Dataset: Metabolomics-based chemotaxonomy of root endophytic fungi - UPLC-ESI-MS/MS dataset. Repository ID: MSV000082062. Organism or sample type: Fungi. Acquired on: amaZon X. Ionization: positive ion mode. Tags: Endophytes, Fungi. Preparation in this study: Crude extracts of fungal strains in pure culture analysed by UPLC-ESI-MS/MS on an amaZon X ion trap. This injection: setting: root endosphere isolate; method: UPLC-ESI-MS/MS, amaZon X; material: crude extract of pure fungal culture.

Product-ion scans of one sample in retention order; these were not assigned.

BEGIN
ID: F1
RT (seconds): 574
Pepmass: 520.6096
peak_mz | rel_int
---: | ---:
502.2899 | 100
184.0607 | 50
503.3229 | 31
504.2761 | 6
501.2457 | 3
500.3779 | 3
END

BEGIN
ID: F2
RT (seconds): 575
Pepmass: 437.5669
peak_mz | rel_int
---: | ---:
395.2536 | 100
419.2232 | 61
420.2875 | 49
227.1822 | 32
421.2508 | 31
283.1606 | 29
397.2162 | 26
396.2379 | 26
249.1017 | 23
255.0921 | 23
265.1608 | 22
225.1668 | 22
267.1066 | 19
401.2138 | 18
END

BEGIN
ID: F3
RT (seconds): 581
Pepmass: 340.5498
peak_mz | rel_int
---: | ---:
296.3109 | 100
186.2177 | 96
155.1533 | 87
321.1792 | 30
151.1102 | 12
324.7462 | 9
279.1695 | 9
303.1392 | 7
324.1707 | 7
297.2483 | 7
305.2392 | 6
304.1429 | 6
187.1395 | 6
313.2022 | 6
END

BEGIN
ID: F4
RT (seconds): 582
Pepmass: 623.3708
peak_mz | rel_int
---: | ---:
621.3571 | 100
605.1981 | 40
604.2719 | 33
419.1889 | 31
606.1555 | 31
349.1231 | 30
469.1310 | 27
423.1908 | 15
578.3121 | 14
607.2148 | 13
495.2210 | 12
513.2360 | 12
603.1840 | 12
606.3763 | 11
END

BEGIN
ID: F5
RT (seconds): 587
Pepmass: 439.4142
peak_mz | rel_int
---: | ---:
421.2381 | 100
422.2386 | 25
403.2345 | 14
267.1384 | 8
283.1374 | 7
393.2472 | 6
404.2555 | 4
265.1507 | 4
251.1704 | 3
285.1743 | 3
268.2018 | 2
375.2431 | 2
263.1823 | 2
423.2557 | 2
END

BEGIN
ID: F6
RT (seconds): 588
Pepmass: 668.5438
peak_mz | rel_int
---: | ---:
624.3077 | 100
651.2787 | 86
650.3007 | 56
649.2336 | 48
625.3094 | 39
652.1547 | 17
606.3122 | 17
607.3174 | 15
223.0469 | 15
547.1320 | 14
633.2897 | 13
609.2189 | 12
626.3721 | 11
396.2421 | 10
END

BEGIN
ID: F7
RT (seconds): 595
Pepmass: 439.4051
peak_mz | rel_int
---: | ---:
421.2708 | 100
422.2651 | 23
403.2368 | 20
423.2356 | 11
393.2462 | 10
375.1644 | 8
404.1959 | 7
283.1151 | 7
285.1538 | 6
351.1566 | 6
267.1819 | 6
175.1332 | 5
369.1996 | 5
407.0967 | 5
END

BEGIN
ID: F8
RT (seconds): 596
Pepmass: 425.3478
peak_mz | rel_int
---: | ---:
407.2313 | 100
267.1757 | 73
244.1251 | 57
285.1645 | 49
243.1425 | 45
245.1163 | 35
408.2598 | 29
209.1093 | 25
268.1656 | 23
301.1934 | 21
184.1983 | 20
406.2612 | 18
405.2658 | 15
227.1382 | 13
END

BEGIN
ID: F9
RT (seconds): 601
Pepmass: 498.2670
peak_mz | rel_int
---: | ---:
480.3182 | 100
481.2987 | 33
478.3613 | 18
479.3397 | 13
236.1210 | 7
482.2418 | 4
482.4169 | 3
183.9988 | 2
END

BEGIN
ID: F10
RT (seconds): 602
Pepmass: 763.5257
peak_mz | rel_int
---: | ---:
719.2803 | 100
720.2637 | 50
691.1660 | 31
692.2045 | 15
396.2259 | 14
721.2554 | 14
491.1273 | 13
545.1420 | 13
441.1567 | 13
423.1620 | 12
563.2358 | 10
665.1826 | 8
519.2731 | 6
746.3322 | 6
END

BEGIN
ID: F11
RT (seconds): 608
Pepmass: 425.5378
peak_mz | rel_int
---: | ---:
407.2775 | 100
408.2894 | 42
379.2955 | 27
283.1422 | 25
301.1578 | 24
337.2454 | 16
395.3034 | 15
389.2508 | 12
397.1989 | 12
223.1144 | 11
380.2816 | 11
377.2455 | 10
355.1197 | 9
323.1785 | 9
END

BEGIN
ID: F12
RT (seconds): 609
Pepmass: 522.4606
peak_mz | rel_int
---: | ---:
184.0745 | 100
504.2788 | 87
505.2813 | 27
185.0494 | 5
506.3913 | 5
506.1649 | 3
503.3867 | 2
485.2720 | 2
201.1048 | 2
316.0273 | 2
270.3359 | 2
487.3278 | 2
END

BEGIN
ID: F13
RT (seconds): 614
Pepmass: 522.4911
peak_mz | rel_int
---: | ---:
504.3193 | 100
184.0630 | 60
505.2820 | 36
503.2198 | 8
502.3040 | 4
506.3222 | 4
396.2320 | 4
307.1287 | 4
361.2092 | 4
185.0713 | 3
282.1668 | 3
477.1978 | 3
481.1382 | 3
439.1084 | 2
END

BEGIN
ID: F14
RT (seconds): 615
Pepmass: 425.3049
peak_mz | rel_int
---: | ---:
407.2568 | 100
367.9677 | 29
405.2198 | 28
207.1002 | 28
408.2498 | 28
340.0708 | 21
406.2507 | 18
389.3015 | 18
299.1495 | 16
297.1221 | 15
281.1819 | 13
353.1584 | 13
283.1751 | 12
301.1307 | 12
END

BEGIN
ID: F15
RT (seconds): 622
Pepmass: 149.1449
peak_mz | rel_int
---: | ---:
107.1463 | 100
END

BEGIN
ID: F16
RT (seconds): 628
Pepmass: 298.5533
peak_mz | rel_int
---: | ---:
282.2714 | 100
270.3030 | 73
279.1156 | 47
243.0834 | 43
160.9907 | 34
281.1430 | 34
163.2087 | 18
148.9590 | 17
236.8549 | 2
END

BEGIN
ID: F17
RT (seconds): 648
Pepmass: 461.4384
peak_mz | rel_int
---: | ---:
443.2784 | 100
444.2220 | 27
425.3086 | 26
415.2908 | 19
397.2599 | 18
442.2902 | 13
426.3162 | 12
337.1188 | 11
319.1494 | 9
416.1144 | 6
373.1829 | 6
441.2965 | 5
398.2740 | 4
299.1331 | 4
END

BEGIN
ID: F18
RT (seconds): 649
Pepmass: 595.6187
peak_mz | rel_int
---: | ---:
469.2083 | 100
577.3395 | 78
576.2212 | 77
509.2087 | 74
578.4008 | 64
579.2482 | 51
483.2794 | 43
331.1904 | 36
465.1947 | 35
243.1472 | 31
510.1992 | 29
287.1738 | 24
550.1506 | 23
347.0909 | 22
END

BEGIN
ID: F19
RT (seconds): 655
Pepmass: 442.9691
peak_mz | rel_int
---: | ---:
425.2657 | 100
407.2703 | 29
207.0948 | 27
426.2756 | 26
301.1452 | 23
423.2846 | 12
363.3203 | 10
177.1673 | 7
189.0833 | 7
408.2677 | 7
283.1477 | 7
365.2487 | 5
424.2991 | 4
355.2192 | 4
END

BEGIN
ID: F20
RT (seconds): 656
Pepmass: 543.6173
peak_mz | rel_int
---: | ---:
526.3553 | 100
255.1603 | 89
339.1295 | 88
524.2174 | 79
525.3761 | 74
501.2724 | 71
329.2218 | 67
527.1554 | 65
496.1332 | 48
541.6667 | 46
485.1621 | 46
524.3749 | 40
342.3668 | 40
481.2257 | 39
END

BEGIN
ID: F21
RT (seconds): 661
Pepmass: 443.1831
peak_mz | rel_int
---: | ---:
425.2625 | 100
407.2731 | 45
423.2603 | 38
426.2836 | 26
408.2646 | 18
283.1263 | 18
281.1581 | 16
424.2777 | 15
301.1757 | 11
372.3874 | 9
389.2287 | 7
207.0891 | 7
365.2989 | 7
319.2016 | 7
END

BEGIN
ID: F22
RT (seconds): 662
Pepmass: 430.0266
peak_mz | rel_int
---: | ---:
311.2982 | 100
312.3691 | 26
411.3067 | 12
412.3038 | 7
410.3286 | 6
413.3223 | 4
325.2960 | 3
END

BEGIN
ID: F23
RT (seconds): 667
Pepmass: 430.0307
peak_mz | rel_int
---: | ---:
311.3188 | 100
411.2558 | 52
412.2604 | 24
410.2973 | 19
312.2243 | 11
263.0572 | 9
393.2581 | 7
341.2236 | 5
327.2046 | 5
394.2815 | 5
413.2313 | 4
351.1914 | 4
325.4051 | 4
304.1245 | 4
END

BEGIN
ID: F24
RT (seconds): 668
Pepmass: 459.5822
peak_mz | rel_int
---: | ---:
295.1035 | 100
441.2790 | 76
277.1554 | 38
440.2482 | 30
442.2557 | 23
443.2586 | 22
423.2467 | 21
296.1317 | 17
425.2406 | 13
243.1229 | 12
405.2269 | 11
412.2965 | 10
414.3842 | 9
259.0897 | 8
END

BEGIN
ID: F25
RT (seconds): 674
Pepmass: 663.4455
peak_mz | rel_int
---: | ---:
543.3605 | 100
544.3522 | 48
545.3723 | 8
583.2860 | 7
551.1791 | 2
584.4375 | 2
645.2986 | 2
644.2505 | 2
559.2787 | 2
END

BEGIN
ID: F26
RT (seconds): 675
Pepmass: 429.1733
peak_mz | rel_int
---: | ---:
411.2409 | 100
409.2847 | 94
410.2344 | 49
303.1867 | 39
324.3493 | 38
311.3027 | 35
301.2227 | 27
339.1849 | 26
391.1924 | 23
412.2007 | 17
393.3232 | 16
255.1737 | 14
285.1817 | 12
267.1585 | 11
END

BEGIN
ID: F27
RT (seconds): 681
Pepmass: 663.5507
peak_mz | rel_int
---: | ---:
543.3188 | 100
607.2861 | 47
644.3170 | 44
481.2567 | 36
646.3408 | 36
544.3824 | 35
645.2281 | 30
551.1887 | 28
549.2519 | 22
608.2750 | 20
550.2988 | 19
482.2212 | 19
336.1898 | 18
583.2720 | 16
END

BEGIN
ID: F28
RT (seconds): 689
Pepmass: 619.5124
peak_mz | rel_int
---: | ---:
601.3063 | 100
600.3687 | 77
602.3307 | 70
499.2587 | 46
603.2666 | 35
587.0735 | 31
463.1376 | 31
376.1650 | 28
600.9729 | 26
437.1734 | 24
583.0924 | 23
578.9434 | 22
418.8994 | 21
556.2203 | 20
END

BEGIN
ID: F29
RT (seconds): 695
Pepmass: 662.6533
peak_mz | rel_int
---: | ---:
549.2350 | 100
336.1630 | 62
550.2506 | 40
449.2281 | 30
337.1541 | 13
551.2273 | 11
450.2022 | 9
354.1337 | 7
218.1063 | 5
332.2013 | 3
355.1293 | 3
236.1186 | 3
338.1255 | 2
644.3038 | 2
END

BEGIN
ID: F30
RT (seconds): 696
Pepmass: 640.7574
peak_mz | rel_int
---: | ---:
196.1083 | 100
214.1613 | 61
527.1847 | 40
391.2139 | 33
427.2655 | 30
612.2887 | 20
345.0561 | 16
528.1938 | 15
197.1600 | 13
623.4142 | 13
621.3773 | 10
529.2853 | 8
624.2391 | 7
459.1964 | 7
END

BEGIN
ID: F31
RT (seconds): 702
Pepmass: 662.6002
peak_mz | rel_int
---: | ---:
549.2520 | 100
336.1262 | 45
550.2681 | 38
449.2680 | 22
607.3479 | 17
643.3035 | 16
337.1761 | 16
551.2667 | 15
267.1953 | 12
644.2129 | 12
645.3347 | 10
332.0557 | 10
218.1779 | 9
334.1557 | 8
END

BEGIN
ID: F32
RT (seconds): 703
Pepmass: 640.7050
peak_mz | rel_int
---: | ---:
391.2255 | 100
196.1381 | 41
337.1146 | 33
529.3125 | 30
527.2117 | 30
392.1875 | 25
622.3320 | 24
623.3802 | 23
251.0775 | 20
427.2694 | 16
528.2124 | 16
621.1801 | 15
214.1152 | 14
611.1630 | 13
END

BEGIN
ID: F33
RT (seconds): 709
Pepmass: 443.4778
peak_mz | rel_int
---: | ---:
425.3072 | 100
426.2637 | 57
424.3459 | 46
407.3208 | 26
301.1804 | 19
163.0770 | 18
261.1165 | 17
408.2610 | 14
427.0977 | 13
423.3048 | 12
397.2185 | 11
315.3349 | 9
355.1964 | 9
343.1688 | 9
END

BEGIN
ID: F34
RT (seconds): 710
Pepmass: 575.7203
peak_mz | rel_int
---: | ---:
464.2767 | 100
558.4083 | 59
463.1733 | 50
559.2950 | 48
556.3246 | 43
465.2060 | 42
557.2208 | 42
462.1834 | 39
394.2355 | 28
531.2614 | 24
298.2546 | 22
513.2615 | 21
547.2832 | 19
247.0682 | 18
END

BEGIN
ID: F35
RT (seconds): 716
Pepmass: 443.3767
peak_mz | rel_int
---: | ---:
425.2708 | 100
186.2107 | 32
426.2370 | 25
423.3063 | 18
207.0770 | 12
407.3112 | 12
301.1682 | 11
424.3225 | 11
300.2642 | 10
187.2314 | 6
359.2144 | 6
299.1119 | 5
408.2434 | 4
341.1811 | 4
END

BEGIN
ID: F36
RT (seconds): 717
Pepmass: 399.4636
peak_mz | rel_int
---: | ---:
381.2742 | 100
350.2531 | 65
380.3382 | 33
380.1358 | 28
351.3052 | 25
257.1904 | 17
382.1760 | 15
203.2366 | 14
298.2957 | 12
217.0801 | 12
356.2477 | 10
340.2473 | 10
308.2962 | 10
282.1163 | 9
END

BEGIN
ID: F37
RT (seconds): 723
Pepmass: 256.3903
peak_mz | rel_int
---: | ---:
237.2037 | 100
219.2074 | 53
185.1566 | 13
144.0975 | 11
171.1024 | 9
163.1124 | 6
239.0890 | 6
109.1154 | 6
238.1852 | 6
220.1752 | 5
159.1198 | 5
157.0668 | 5
198.9626 | 5
125.1058 | 5
END

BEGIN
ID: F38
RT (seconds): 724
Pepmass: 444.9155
peak_mz | rel_int
---: | ---:
427.2698 | 100
409.2911 | 41
425.2938 | 33
428.2289 | 27
410.3060 | 14
189.0425 | 10
426.2636 | 9
285.1417 | 9
207.0703 | 7
367.2645 | 6
407.2606 | 6
443.3026 | 5
408.2971 | 4
303.1558 | 4
END

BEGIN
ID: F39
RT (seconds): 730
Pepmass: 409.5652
peak_mz | rel_int
---: | ---:
269.1642 | 100
211.1632 | 62
391.2642 | 25
270.1582 | 17
251.1759 | 11
212.1492 | 11
199.1898 | 7
285.1212 | 6
267.1386 | 6
225.1192 | 6
321.2049 | 5
245.1260 | 5
241.0508 | 5
265.1685 | 5
END

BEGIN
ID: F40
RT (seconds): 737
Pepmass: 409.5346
peak_mz | rel_int
---: | ---:
269.1286 | 100
211.1623 | 72
391.2410 | 40
393.2538 | 26
285.1493 | 18
270.1302 | 16
199.1442 | 15
251.1579 | 13
267.1511 | 13
225.1609 | 13
390.1820 | 9
383.1980 | 9
283.1840 | 9
265.1203 | 8
END

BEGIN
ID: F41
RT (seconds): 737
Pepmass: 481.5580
peak_mz | rel_int
---: | ---:
355.1719 | 100
356.2210 | 25
463.2135 | 18
407.2307 | 13
464.2675 | 7
462.2485 | 5
389.0562 | 5
465.2717 | 5
410.1711 | 5
357.2335 | 4
406.1178 | 4
371.1586 | 4
309.2412 | 4
435.3276 | 3
END

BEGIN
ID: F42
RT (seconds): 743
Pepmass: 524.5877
peak_mz | rel_int
---: | ---:
359.1945 | 100
313.2556 | 80
359.6865 | 38
360.1841 | 35
360.6764 | 19
314.2367 | 12
331.2587 | 11
479.2910 | 7
358.2213 | 7
387.2072 | 6
357.7023 | 6
285.1358 | 5
327.0975 | 5
358.6938 | 4
END

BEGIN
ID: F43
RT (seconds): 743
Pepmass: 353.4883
peak_mz | rel_int
---: | ---:
320.2373 | 100
334.0331 | 91
313.0843 | 71
337.1796 | 56
314.1781 | 41
278.2719 | 36
335.1766 | 33
193.9278 | 28
321.1915 | 27
328.0604 | 27
334.9597 | 20
167.1778 | 19
100.1357 | 18
145.1447 | 18
END

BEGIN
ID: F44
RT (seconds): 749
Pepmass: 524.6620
peak_mz | rel_int
---: | ---:
359.2269 | 100
313.2376 | 89
360.2086 | 79
479.3369 | 69
359.7195 | 59
508.3596 | 47
506.2984 | 40
507.2994 | 33
505.3010 | 30
327.2114 | 24
483.1736 | 21
360.7357 | 21
433.3242 | 18
480.3614 | 18
END

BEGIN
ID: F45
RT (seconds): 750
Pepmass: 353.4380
peak_mz | rel_int
---: | ---:
334.1681 | 100
335.2180 | 30
336.0255 | 14
267.2406 | 14
281.2115 | 13
311.1492 | 12
322.3096 | 11
323.1478 | 10
215.1185 | 10
239.9797 | 10
336.9915 | 9
333.1155 | 8
195.9281 | 7
253.2091 | 7
END

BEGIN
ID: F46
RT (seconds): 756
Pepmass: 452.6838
peak_mz | rel_int
---: | ---:
312.3561 | 100
313.3685 | 20
310.3879 | 11
184.2255 | 6
END

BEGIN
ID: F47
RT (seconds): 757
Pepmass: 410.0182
peak_mz | rel_int
---: | ---:
391.2740 | 100
229.1284 | 100
339.1727 | 66
392.2714 | 50
393.2630 | 37
267.1283 | 37
283.1452 | 32
285.1188 | 31
338.2053 | 27
321.1599 | 27
269.1905 | 26
373.2233 | 26
249.0948 | 23
390.6659 | 18
END

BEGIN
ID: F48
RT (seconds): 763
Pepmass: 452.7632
peak_mz | rel_int
---: | ---:
312.3698 | 100
313.3762 | 18
172.2122 | 8
311.3851 | 3
435.2618 | 2
END

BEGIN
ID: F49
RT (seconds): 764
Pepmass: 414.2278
peak_mz | rel_int
---: | ---:
396.4021 | 100
394.3006 | 62
395.2883 | 48
397.4203 | 13
341.2809 | 13
376.3468 | 11
342.2176 | 10
273.0295 | 9
378.4040 | 8
343.1962 | 8
324.1966 | 7
370.2694 | 7
270.2570 | 7
367.2231 | 7
END

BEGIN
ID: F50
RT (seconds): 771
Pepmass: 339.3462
peak_mz | rel_int
---: | ---:
321.3026 | 100
303.3019 | 33
322.3005 | 22
241.2030 | 10
255.2241 | 10
199.2194 | 8
304.2859 | 8
227.1755 | 8
269.2272 | 7
185.1564 | 5
213.2171 | 5
181.1476 | 4
283.1982 | 4
195.2129 | 4
END

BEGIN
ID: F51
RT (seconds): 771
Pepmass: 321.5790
peak_mz | rel_int
---: | ---:
303.2816 | 100
304.3353 | 19
179.1568 | 12
149.1773 | 9
109.1305 | 8
137.1391 | 8
123.1393 | 7
111.0954 | 6
121.1254 | 5
233.2105 | 5
265.1227 | 4
219.1700 | 4
191.1960 | 4
247.2064 | 3
END

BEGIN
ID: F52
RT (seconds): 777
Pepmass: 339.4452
peak_mz | rel_int
---: | ---:
321.2506 | 100
303.2856 | 28
322.2867 | 16
191.1385 | 9
213.1011 | 8
283.2322 | 7
255.2677 | 6
237.1255 | 5
297.2825 | 5
241.2738 | 5
177.1606 | 5
304.2603 | 5
195.1012 | 4
320.3074 | 4
END

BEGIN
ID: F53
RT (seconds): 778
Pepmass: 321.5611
peak_mz | rel_int
---: | ---:
303.1892 | 100
265.1609 | 69
179.1463 | 57
121.1487 | 16
261.1459 | 12
149.0790 | 9
253.1526 | 9
133.0792 | 8
123.0685 | 8
107.1234 | 8
197.0780 | 7
187.1263 | 7
266.0105 | 7
235.2393 | 7
END

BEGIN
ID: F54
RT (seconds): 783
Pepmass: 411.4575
peak_mz | rel_int
---: | ---:
393.3055 | 100
394.2593 | 25
191.0831 | 17
327.1529 | 15
267.0944 | 8
395.2865 | 7
269.1386 | 7
175.1017 | 6
173.0943 | 6
215.1676 | 6
285.1366 | 5
341.2199 | 5
323.1511 | 5
187.1557 | 5
END

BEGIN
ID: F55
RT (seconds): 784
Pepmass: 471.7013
peak_mz | rel_int
---: | ---:
452.3698 | 100
427.2774 | 98
409.2747 | 51
454.3699 | 45
425.1347 | 43
359.1429 | 43
356.2586 | 37
429.1902 | 32
417.2763 | 32
413.2068 | 30
451.7317 | 26
454.1410 | 25
453.0124 | 23
399.2684 | 23
END

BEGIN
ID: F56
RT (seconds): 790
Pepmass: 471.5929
peak_mz | rel_int
---: | ---:
391.2365 | 100
351.3096 | 55
142.9007 | 39
359.2208 | 18
392.2502 | 16
188.0710 | 11
453.2697 | 10
425.1991 | 10
383.3057 | 10
452.2307 | 7
427.3134 | 6
454.3148 | 6
426.2667 | 5
352.2539 | 5
END

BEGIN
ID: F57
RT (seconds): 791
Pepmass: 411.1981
peak_mz | rel_int
---: | ---:
393.2757 | 100
392.2720 | 39
391.2475 | 38
340.2746 | 32
283.1800 | 32
285.1805 | 31
394.3177 | 27
377.2481 | 23
267.1360 | 20
375.2602 | 19
269.1829 | 16
190.0102 | 15
227.1188 | 15
173.0717 | 12
END

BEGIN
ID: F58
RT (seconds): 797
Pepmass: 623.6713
peak_mz | rel_int
---: | ---:
511.2084 | 100
512.1854 | 31
493.2196 | 13
513.2280 | 10
494.2189 | 6
END

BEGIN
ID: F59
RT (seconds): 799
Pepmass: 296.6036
peak_mz | rel_int
---: | ---:
210.1012 | 100
134.1639 | 88
211.1341 | 81
277.2195 | 66
120.1317 | 48
170.1628 | 37
225.0010 | 36
148.1653 | 33
224.1152 | 29
165.0531 | 27
282.1467 | 24
185.1197 | 24
219.1465 | 22
233.1782 | 22
END

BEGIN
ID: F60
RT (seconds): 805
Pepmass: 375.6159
peak_mz | rel_int
---: | ---:
249.1506 | 100
251.1703 | 84
250.1402 | 41
223.1835 | 28
277.1455 | 16
235.1253 | 14
209.1343 | 13
252.1554 | 12
291.1786 | 11
195.1464 | 10
157.1034 | 9
305.1791 | 9
211.1299 | 9
263.1295 | 7
END

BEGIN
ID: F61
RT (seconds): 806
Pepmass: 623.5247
peak_mz | rel_int
---: | ---:
493.2134 | 100
494.2098 | 37
511.2003 | 29
431.2339 | 22
475.1949 | 12
513.2146 | 11
432.2552 | 8
512.2188 | 8
495.2312 | 6
449.3532 | 5
604.3156 | 4
607.2942 | 3
END

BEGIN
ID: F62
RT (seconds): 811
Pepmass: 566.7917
peak_mz | rel_int
---: | ---:
387.2203 | 100
341.2923 | 76
388.2250 | 51
387.7367 | 36
342.3205 | 15
388.7105 | 14
389.2623 | 10
507.2099 | 5
386.3015 | 4
385.7335 | 4
359.9028 | 3
359.1712 | 3
509.2031 | 3
418.1350 | 3
END

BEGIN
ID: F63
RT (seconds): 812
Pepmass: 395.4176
peak_mz | rel_int
---: | ---:
311.2143 | 100
377.2668 | 90
269.1968 | 44
293.2298 | 34
251.1876 | 30
378.2933 | 23
307.2293 | 20
312.1959 | 20
325.2391 | 17
271.2086 | 11
241.2090 | 9
253.2059 | 9
294.1808 | 9
297.1997 | 8
END

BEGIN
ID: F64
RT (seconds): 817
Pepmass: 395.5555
peak_mz | rel_int
---: | ---:
311.2030 | 100
377.2893 | 78
293.1887 | 33
269.1604 | 32
251.1663 | 28
307.2359 | 25
378.3075 | 23
312.1849 | 22
325.1960 | 13
297.2171 | 9
241.1356 | 8
271.2101 | 7
252.1656 | 7
253.2116 | 7
END

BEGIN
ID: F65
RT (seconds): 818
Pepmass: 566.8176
peak_mz | rel_int
---: | ---:
387.1935 | 100
341.2680 | 75
551.3237 | 41
388.2063 | 38
387.7198 | 31
547.3232 | 14
389.2733 | 12
549.4985 | 12
388.7471 | 12
507.2741 | 11
520.8223 | 11
491.1303 | 11
361.1826 | 10
550.3818 | 10
END

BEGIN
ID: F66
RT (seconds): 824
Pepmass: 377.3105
peak_mz | rel_int
---: | ---:
293.1676 | 100
171.1414 | 89
159.1510 | 78
251.1605 | 64
157.1193 | 62
253.1636 | 54
249.1329 | 44
197.1332 | 43
294.2058 | 24
183.0602 | 23
223.1157 | 22
185.1810 | 21
199.1108 | 21
307.2230 | 20
END

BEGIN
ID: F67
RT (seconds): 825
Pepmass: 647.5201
peak_mz | rel_int
---: | ---:
441.2446 | 100
591.3057 | 43
442.2859 | 30
385.1793 | 30
592.3018 | 17
347.1785 | 16
613.2733 | 15
329.1458 | 14
645.4243 | 12
386.2680 | 10
235.0563 | 10
535.3359 | 8
291.0695 | 7
630.3522 | 6
END

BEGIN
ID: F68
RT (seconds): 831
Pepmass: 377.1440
peak_mz | rel_int
---: | ---:
263.1907 | 100
293.1683 | 75
251.1450 | 67
249.1723 | 54
305.2305 | 54
319.2529 | 52
197.1349 | 37
279.2057 | 34
291.1679 | 33
315.1563 | 32
191.1986 | 27
171.0961 | 25
219.1942 | 25
159.0920 | 25
END

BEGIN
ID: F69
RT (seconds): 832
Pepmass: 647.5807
peak_mz | rel_int
---: | ---:
441.2824 | 100
591.3090 | 43
385.2018 | 35
442.3001 | 29
592.3791 | 22
347.1714 | 16
329.1442 | 13
291.0803 | 13
645.4108 | 11
536.2280 | 10
535.2674 | 10
235.0194 | 9
613.4151 | 9
593.3271 | 7
END

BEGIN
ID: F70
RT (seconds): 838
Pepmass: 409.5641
peak_mz | rel_int
---: | ---:
391.2636 | 100
285.1375 | 70
325.1448 | 61
283.1928 | 59
321.1987 | 39
392.3192 | 35
287.0756 | 23
195.0827 | 21
162.1493 | 21
367.2079 | 21
338.2484 | 18
297.1484 | 17
353.3353 | 16
289.0186 | 15
END

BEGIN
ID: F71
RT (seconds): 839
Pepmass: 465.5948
peak_mz | rel_int
---: | ---:
353.2414 | 100
351.1972 | 34
354.2807 | 14
352.2294 | 12
461.3018 | 12
446.3853 | 9
363.0729 | 9
448.2841 | 8
445.2424 | 8
239.1469 | 8
419.2455 | 8
403.3846 | 5
354.9977 | 5
323.3774 | 5
END

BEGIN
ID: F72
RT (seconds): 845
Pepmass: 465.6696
peak_mz | rel_int
---: | ---:
353.2330 | 100
351.2832 | 35
354.2638 | 22
377.4304 | 11
210.1781 | 10
449.2269 | 10
348.3854 | 7
402.2098 | 7
230.0843 | 7
226.0529 | 6
198.8654 | 6
355.4144 | 6
343.2405 | 5
419.3311 | 5
END

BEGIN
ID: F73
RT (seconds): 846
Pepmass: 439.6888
peak_mz | rel_int
---: | ---:
423.3292 | 100
421.2332 | 70
393.1458 | 57
408.2711 | 46
207.1426 | 42
378.2520 | 40
421.0193 | 40
422.4493 | 39
392.0999 | 38
163.1156 | 35
310.2334 | 35
297.2719 | 34
153.1702 | 33
420.3252 | 32
END

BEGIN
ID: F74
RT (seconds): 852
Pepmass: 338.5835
peak_mz | rel_int
---: | ---:
321.2682 | 100
303.2957 | 97
304.2674 | 21
322.2897 | 20
149.1542 | 15
191.1598 | 14
219.2628 | 10
240.2578 | 10
111.1090 | 8
163.1658 | 8
248.1687 | 7
137.1318 | 7
177.1685 | 6
268.2330 | 6
END

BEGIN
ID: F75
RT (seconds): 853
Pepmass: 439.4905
peak_mz | rel_int
---: | ---:
394.1807 | 100
421.2912 | 43
422.3914 | 31
412.8283 | 17
423.2568 | 16
339.1823 | 14
325.2018 | 14
411.3842 | 14
393.1779 | 13
239.0914 | 13
301.1154 | 12
296.2332 | 12
309.2090 | 12
329.2971 | 11
END

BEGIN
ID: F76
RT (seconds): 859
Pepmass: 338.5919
peak_mz | rel_int
---: | ---:
321.2592 | 100
303.3231 | 82
322.3381 | 23
304.3024 | 18
149.1549 | 14
135.1709 | 8
163.1433 | 8
212.2626 | 8
177.2244 | 7
240.1714 | 7
198.1809 | 7
111.1408 | 7
191.1318 | 6
226.2265 | 5
END

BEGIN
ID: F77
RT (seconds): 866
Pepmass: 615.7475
peak_mz | rel_int
---: | ---:
335.1756 | 100
319.2385 | 32
557.3559 | 24
235.0819 | 22
337.2227 | 14
358.0476 | 12
558.3701 | 12
597.3812 | 12
336.1558 | 11
599.2482 | 10
598.3794 | 9
195.0717 | 8
530.3337 | 7
221.2706 | 7
END

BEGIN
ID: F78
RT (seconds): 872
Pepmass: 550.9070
peak_mz | rel_int
---: | ---:
298.3677 | 100
299.3556 | 25
505.2929 | 14
461.2255 | 9
531.3235 | 9
504.3043 | 8
506.3103 | 8
253.1072 | 7
534.3002 | 6
393.1349 | 6
296.3097 | 6
490.5128 | 6
488.4784 | 5
491.2360 | 5
END

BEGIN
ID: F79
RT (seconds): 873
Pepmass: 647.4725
peak_mz | rel_int
---: | ---:
645.4496 | 100
527.3134 | 31
528.3212 | 8
441.3176 | 4
591.3021 | 3
567.3810 | 3
513.3102 | 2
630.5610 | 2
529.3923 | 2
END

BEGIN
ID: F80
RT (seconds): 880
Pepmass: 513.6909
peak_mz | rel_int
---: | ---:
511.3231 | 100
494.3521 | 59
493.3116 | 25
509.2866 | 25
327.1467 | 20
471.1124 | 19
256.3072 | 18
497.3650 | 17
283.2339 | 17
328.9673 | 15
413.2628 | 14
495.0490 | 14
307.1156 | 14
469.3307 | 14
END

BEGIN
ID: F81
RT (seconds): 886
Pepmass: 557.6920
peak_mz | rel_int
---: | ---:
372.2380 | 100
371.1649 | 77
431.1981 | 60
499.3431 | 43
373.1212 | 31
538.4034 | 27
513.3544 | 24
501.2928 | 24
541.2791 | 23
239.2311 | 23
539.2812 | 22
397.2109 | 21
399.1147 | 20
497.1454 | 20
END

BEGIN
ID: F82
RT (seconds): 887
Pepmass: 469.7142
peak_mz | rel_int
---: | ---:
270.2012 | 100
271.1739 | 19
283.0538 | 17
367.4253 | 15
452.3970 | 14
450.1891 | 10
451.2936 | 10
409.1862 | 10
457.5543 | 9
354.9785 | 7
425.1411 | 7
230.1903 | 6
205.0727 | 6
368.2865 | 6
END

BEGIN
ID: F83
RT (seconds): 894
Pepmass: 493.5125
peak_mz | rel_int
---: | ---:
381.2311 | 100
379.2516 | 68
447.3348 | 40
270.2759 | 39
489.3090 | 28
488.2870 | 27
473.2023 | 24
382.2719 | 23
380.2371 | 20
491.2654 | 17
448.2448 | 12
472.8250 | 11
475.2254 | 10
450.1663 | 8
END

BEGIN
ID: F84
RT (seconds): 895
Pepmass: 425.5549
peak_mz | rel_int
---: | ---:
407.2581 | 100
244.2393 | 57
408.3298 | 56
382.4002 | 32
406.2117 | 28
193.0944 | 24
406.7163 | 21
283.1310 | 19
379.2554 | 19
365.1681 | 19
383.0789 | 15
189.1429 | 14
256.3172 | 13
285.2614 | 13
END

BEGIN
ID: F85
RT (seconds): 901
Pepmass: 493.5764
peak_mz | rel_int
---: | ---:
381.2681 | 100
379.3008 | 43
474.4940 | 17
405.3016 | 17
382.2145 | 15
447.3344 | 14
270.1937 | 12
269.1665 | 10
265.2191 | 10
475.3419 | 9
448.4250 | 9
472.7957 | 9
406.2826 | 9
476.5766 | 8
END

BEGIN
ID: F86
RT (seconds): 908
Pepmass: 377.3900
peak_mz | rel_int
---: | ---:
293.1752 | 100
251.1854 | 54
253.1838 | 25
307.1873 | 22
294.1801 | 16
283.2376 | 13
211.1662 | 12
297.1841 | 11
183.0604 | 11
252.1506 | 10
265.1586 | 10
227.1980 | 9
213.1708 | 9
237.1933 | 9
END

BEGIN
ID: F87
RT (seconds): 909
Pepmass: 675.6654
peak_mz | rel_int
---: | ---:
336.1658 | 100
657.3070 | 90
563.1222 | 85
656.3818 | 78
419.1900 | 76
389.1365 | 70
549.3011 | 66
463.1812 | 64
658.3086 | 48
673.5964 | 44
563.3069 | 43
350.1279 | 36
547.2296 | 35
391.1100 | 34
END

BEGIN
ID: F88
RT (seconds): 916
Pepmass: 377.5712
peak_mz | rel_int
---: | ---:
293.2073 | 100
251.1596 | 43
307.2035 | 29
294.1865 | 28
283.2041 | 25
253.1579 | 23
297.2169 | 19
279.1396 | 15
183.1026 | 13
295.1998 | 12
335.2028 | 10
269.2929 | 10
252.1616 | 10
213.1406 | 8
END

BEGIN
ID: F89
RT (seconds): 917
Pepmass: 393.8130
peak_mz | rel_int
---: | ---:
268.1505 | 100
269.1701 | 35
267.1874 | 17
335.2675 | 13
199.1343 | 9
251.2091 | 7
211.1428 | 7
270.1772 | 7
336.2054 | 6
309.2052 | 5
375.2712 | 5
283.2321 | 5
265.2333 | 4
225.0975 | 4
END

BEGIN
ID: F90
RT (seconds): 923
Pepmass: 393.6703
peak_mz | rel_int
---: | ---:
268.1439 | 100
269.1238 | 36
335.2328 | 23
267.1349 | 22
211.1042 | 11
199.1121 | 8
375.2335 | 7
251.0820 | 7
265.2479 | 6
241.1777 | 6
270.2147 | 5
291.1468 | 4
253.1289 | 4
213.1229 | 4
END

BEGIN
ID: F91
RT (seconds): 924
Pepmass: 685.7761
peak_mz | rel_int
---: | ---:
547.8344 | 100
624.4903 | 85
228.1158 | 50
640.3347 | 38
650.1508 | 29
497.1492 | 10
END
